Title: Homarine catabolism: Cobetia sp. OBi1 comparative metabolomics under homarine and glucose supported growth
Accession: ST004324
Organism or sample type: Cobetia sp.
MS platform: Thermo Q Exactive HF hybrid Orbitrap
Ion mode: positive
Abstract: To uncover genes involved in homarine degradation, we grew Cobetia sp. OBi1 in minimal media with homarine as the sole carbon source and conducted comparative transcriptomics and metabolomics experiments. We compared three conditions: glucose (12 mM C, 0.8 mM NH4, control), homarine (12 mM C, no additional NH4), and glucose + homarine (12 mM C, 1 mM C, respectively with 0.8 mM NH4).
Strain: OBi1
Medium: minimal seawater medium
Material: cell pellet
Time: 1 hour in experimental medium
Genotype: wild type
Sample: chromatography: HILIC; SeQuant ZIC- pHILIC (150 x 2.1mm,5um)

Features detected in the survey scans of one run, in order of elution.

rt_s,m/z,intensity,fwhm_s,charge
690,68.050,5.1e4,14,-
690,105.068,3.6e4,9,-
690,251.009,3.6e4,8,-
690,480.115,3.6e4,20,-
690,442.167,2.3e4,12,-
691,398.041,9.7e4,17,-
691,144.077,5.6e4,36,-
691,662.747,5.5e4,10,-
691,96.056,4.6e4,16,-
691,134.094,4.1e4,43,-
691,69.045,3.5e4,24,-
691,98.061,3.3e4,35,-
691,103.087,3.1e4,48,-
692,501.214,1.1e5,10,-
692,320.035,7.8e4,17,-
692,122.097,6.9e4,259,-
692,150.113,5.2e4,34,-
692,79.042,3.4e4,9,-
692,88.051,3.3e4,145,-
692,339.066,3.2e4,26,-
692,61.042,1.9e4,9,-
693,90.092,7.5e4,250,-
693,143.101,3.6e4,7,-
693,112.040,3.2e4,7,-
694,371.187,7.3e4,13,-
694,127.087,4.1e4,9,-
694,246.243,2.0e4,7,-
695,145.986,1.0e5,724,-
695,379.150,4.7e4,15,-
695,93.041,2.4e4,11,-
695,343.296,2.2e4,8,-
696,317.096,7.4e4,12,-
696,546.182,6.4e4,12,-
696,166.139,6.4e4,40,-
696,313.144,2.5e4,143,-
696,140.082,2.4e4,6,-
696,443.099,2.1e4,6,-
697,339.078,7.5e4,13,-
697,127.051,2.9e4,13,-
697,241.155,1.5e4,21,-
698,588.235,3.0e4,12,-
698,511.121,1.7e4,6,-
698,65.020,8.6e3,4,-
699,161.092,3.4e4,21,-
699,464.137,2.4e4,8,-
699,378.151,1.9e4,6,-
699,166.130,1.8e4,20,-
699,291.069,1.7e4,7,-
699,61.062,1.7e4,11,-
700,367.135,5.2e4,8,-
700,361.060,4.6e4,11,-
700,102.046,2.8e4,6,-
700,207.999,2.7e4,15,-
700,596.221,1.7e4,6,-
700,340.083,1.6e4,7,-
700,141.984,1.4e4,52,-
700,420.023,1.4e4,6,-
700,420.332,1.3e4,29,-
700,334.006,1.3e4,8,-
700,301.187,1.3e4,10,-
700,257.054,1.3e4,6,-
700,308.091,1.3e4,20,-
700,411.099,1.1e4,7,-
700,97.065,9.4e3,8,-
701,131.082,2.0e4,17,-
701,230.248,2.0e4,32,-
701,212.960,1.9e4,9,-
702,258.038,3.8e4,9,-
702,126.055,2.9e4,9,-
702,156.964,2.2e4,10,-
702,234.941,2.1e4,11,-
702,290.937,2.0e4,6,-
702,264.046,1.4e4,9,-
703,149.112,7.0e4,47,-
703,265.140,5.3e4,11,-
703,184.061,5.1e4,10,-
703,278.135,2.1e4,8,-
704,488.202,4.4e4,7,-
704,181.015,3.4e4,62,-
704,106.053,3.2e4,175,-
704,532.166,2.4e4,7,-
704,325.050,2.0e4,10,-
705,156.027,2.5e4,11,-
705,303.068,2.1e4,10,-
705,319.045,9.2e3,8,-
705,122.548,8.3e3,9,-
706,116.071,9.1e4,15,-
706,269.075,8.7e4,11,1
706,74.024,8.6e4,12,-
706,144.066,5.3e4,17,-
706,325.062,2.8e4,12,-
706,141.066,1.5e4,20,-
706,153.074,1.5e4,19,-
706,292.151,1.3e4,8,-
706,272.018,1.1e4,13,-
706,115.051,9.6e3,19,-
707,212.022,6.2e4,10,-
707,115.087,4.9e4,16,-
707,199.991,3.2e4,14,-
707,133.097,2.6e4,10,-
